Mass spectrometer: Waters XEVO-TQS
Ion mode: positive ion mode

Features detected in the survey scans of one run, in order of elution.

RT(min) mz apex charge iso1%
2.22 166.934 3.5e7 - -
2.22 166.745 3.0e7 - -
2.22 166.682 2.8e7 - -
2.22 198.951 2.5e7 - -
2.22 166.556 2.3e7 - -
2.22 167.376 2.3e7 - -
2.22 268.652 2.1e7 - -
2.22 186.157 2.0e7 - -
2.22 156.220 1.9e7 - -
2.22 156.157 1.9e7 - -
2.26 154.518 9.6e7 - -
2.26 154.455 3.0e7 - -
2.26 199.266 3.0e7 - -
2.26 199.077 3.0e7 - -
2.26 199.140 3.0e7 - -
2.26 199.014 2.9e7 - -
2.26 198.825 2.8e7 - -
2.26 198.888 2.7e7 - -
2.26 166.619 2.7e7 - -
2.26 199.329 2.4e7 - -
2.26 198.636 2.4e7 - -
2.26 107.121 2.2e7 - -
2.26 185.968 2.1e7 - -
2.29 186.094 2.0e7 - -
2.32 264.303 8.6e7 - -
2.32 263.862 8.1e7 - -
2.32 264.366 7.0e7 - -
2.32 264.430 5.6e7 - -
2.32 264.493 3.3e7 - -
2.32 199.203 2.9e7 - -
2.32 106.995 2.2e7 - -
2.32 264.556 2.2e7 - -
2.32 123.131 2.0e7 - -
2.36 264.240 8.8e7 - -
2.36 171.094 8.3e7 - -
2.36 171.031 8.2e7 - -
2.36 170.968 8.1e7 - -
2.36 171.157 8.0e7 - -
2.36 170.905 7.8e7 - -
2.36 171.220 7.7e7 - -
2.36 170.842 7.5e7 - -
2.36 171.283 7.4e7 - -
2.36 170.779 7.1e7 - -
2.36 170.716 6.8e7 - -
2.36 170.653 6.7e7 - -
2.36 170.590 5.7e7 - -
2.36 170.527 4.7e7 - -
2.36 153.195 2.9e7 - -
2.36 153.006 2.9e7 - -
2.36 152.880 2.8e7 - -
2.36 153.069 2.8e7 - -
2.36 153.132 2.8e7 - -
2.36 152.943 2.6e7 - -
2.36 153.258 2.5e7 - -
2.36 106.806 2.2e7 - -
2.36 153.321 2.0e7 - -
2.39 152.628 2.3e7 - -
2.42 168.195 3.2e7 - -
2.42 167.880 2.9e7 - -
2.42 152.691 2.3e7 - -
2.42 122.942 2.2e7 - -
2.42 152.565 2.1e7 - -
2.42 123.257 2.0e7 - -
2.46 171.346 5.8e7 - -
2.46 171.409 3.4e7 - -
2.46 170.464 2.3e7 - -
2.49 287.116 3.2e7 - -
2.49 286.927 3.2e7 - -
2.49 287.242 3.0e7 - -
2.49 287.179 3.0e7 - -
2.49 286.990 3.0e7 - -
2.49 287.305 2.9e7 - -
2.49 286.864 2.9e7 - -
2.49 286.738 2.8e7 - -
2.49 286.801 2.8e7 - -
2.49 287.053 2.8e7 - -
2.49 286.612 2.6e7 - -
2.49 286.675 2.6e7 - -
2.49 286.549 2.4e7 - -
2.49 287.368 2.2e7 - -
2.52 152.817 2.8e7 - -
2.52 152.754 2.5e7 - -
2.56 149.981 2.5e7 - -
2.56 150.233 2.2e7 - -
2.56 149.854 2.1e7 - -
2.56 150.044 2.1e7 - -
2.56 122.816 1.8e7 - -
2.59 150.107 2.3e7 - -
2.59 125.967 2.1e7 - -
2.62 173.489 2.6e7 - -
2.62 246.847 2.5e7 - -
2.62 247.099 2.4e7 - -
2.62 246.973 2.4e7 - -
2.62 247.036 2.3e7 - -
2.62 246.784 2.2e7 - -
2.62 247.162 2.1e7 - -
2.62 243.444 1.9e7 - -
2.66 263.673 8.1e7 - -
2.66 263.547 6.1e7 - -
2.66 263.484 2.9e7 - -
2.69 264.114 9.0e7 2 21
2.69 263.799 9.0e7 - -
2.69 264.177 8.7e7 - -
2.69 264.051 8.7e7 - -
2.69 263.736 8.6e7 - -
2.69 263.988 8.6e7 - -
2.69 263.925 8.4e7 - -
2.69 263.610 6.7e7 - -
2.69 113.046 3.2e7 - -
2.69 112.983 3.2e7 - -
2.69 112.920 2.9e7 - -
2.69 113.109 2.8e7 - -
2.69 112.857 2.5e7 - -
2.69 112.668 2.4e7 - -
2.69 113.235 2.2e7 - -
2.69 112.542 1.9e7 - -
2.72 132.207 2.8e7 - -
2.72 132.144 2.6e7 - -
2.72 112.794 2.5e7 - -
2.72 132.270 2.4e7 - -
2.72 113.172 2.4e7 - -
2.72 131.640 2.1e7 - -
2.72 132.333 1.9e7 - -
2.76 132.018 2.9e7 - -
2.76 131.955 2.7e7 - -
2.76 132.081 2.6e7 - -
2.76 131.766 2.5e7 - -
2.76 131.892 2.4e7 - -
2.76 112.605 2.3e7 - -
2.76 131.703 2.3e7 - -
2.76 131.829 2.2e7 - -
2.82 172.859 2.5e7 - -
2.82 172.733 2.2e7 - -
2.86 227.437 1.0e8 2 41
2.86 226.491 8.1e7 - -
2.86 228.067 4.6e7 - -
2.86 228.130 4.5e7 - -
2.86 228.193 4.5e7 - -
2.86 228.256 4.2e7 - -
2.86 208.530 2.3e7 - -
2.86 172.985 2.2e7 - -
2.86 173.111 2.0e7 - -
2.89 227.374 1.3e8 2 31
2.89 226.554 1.3e8 - -
2.89 228.004 4.5e7 - -
2.89 209.097 4.4e7 - -
2.89 209.160 4.3e7 - -
2.89 208.971 4.1e7 - -
2.89 209.034 3.9e7 - -
2.89 209.286 3.9e7 - -
2.89 228.319 3.9e7 - -
2.89 209.223 3.9e7 - -
2.89 208.908 3.7e7 - -
2.89 208.719 3.6e7 - -
2.89 208.845 3.5e7 - -
2.89 208.656 3.3e7 - -
2.89 208.782 3.3e7 - -
2.89 228.382 3.1e7 - -
2.89 244.515 3.0e7 - -
2.89 209.349 2.9e7 - -
2.89 208.593 2.8e7 - -
2.89 246.280 2.5e7 - -
2.89 209.412 1.9e7 - -
2.89 286.612 1.8e7 - -
2.92 243.003 8.0e7 - -
2.92 243.192 8.0e7 - -
2.92 242.940 7.9e7 2 37
2.92 243.129 7.9e7 - -
2.92 243.066 7.7e7 - -
2.92 243.255 7.7e7 - -
2.92 242.877 7.4e7 - -
2.92 242.814 6.8e7 - -
2.92 242.688 6.7e7 - -
2.92 243.318 6.6e7 - -
2.92 242.751 6.6e7 - -
2.92 242.625 6.2e7 - -
2.92 242.562 5.3e7 - -
2.92 243.381 5.0e7 - -
2.92 242.499 4.5e7 - -
2.92 488.126 2.6e7 - -
2.92 246.217 2.5e7 - -
2.92 488.504 2.5e7 - -
2.92 488.189 2.4e7 - -
2.92 488.378 2.4e7 - -
2.92 215.778 2.2e7 - -
2.92 173.048 2.1e7 - -
2.96 97.100 2.4e7 - -
2.96 97.037 2.3e7 - -
2.96 96.911 2.2e7 - -
2.96 96.974 2.1e7 - -
2.99 488.315 2.6e7 - -
2.99 215.904 2.3e7 - -
2.99 156.976 2.2e7 - -
2.99 156.787 2.1e7 - -
2.99 215.715 2.0e7 - -
3.02 185.401 3.6e7 - -
3.02 488.252 2.7e7 - -
3.02 488.063 2.5e7 - -
3.02 96.785 2.0e7 - -
3.02 96.848 1.9e7 - -
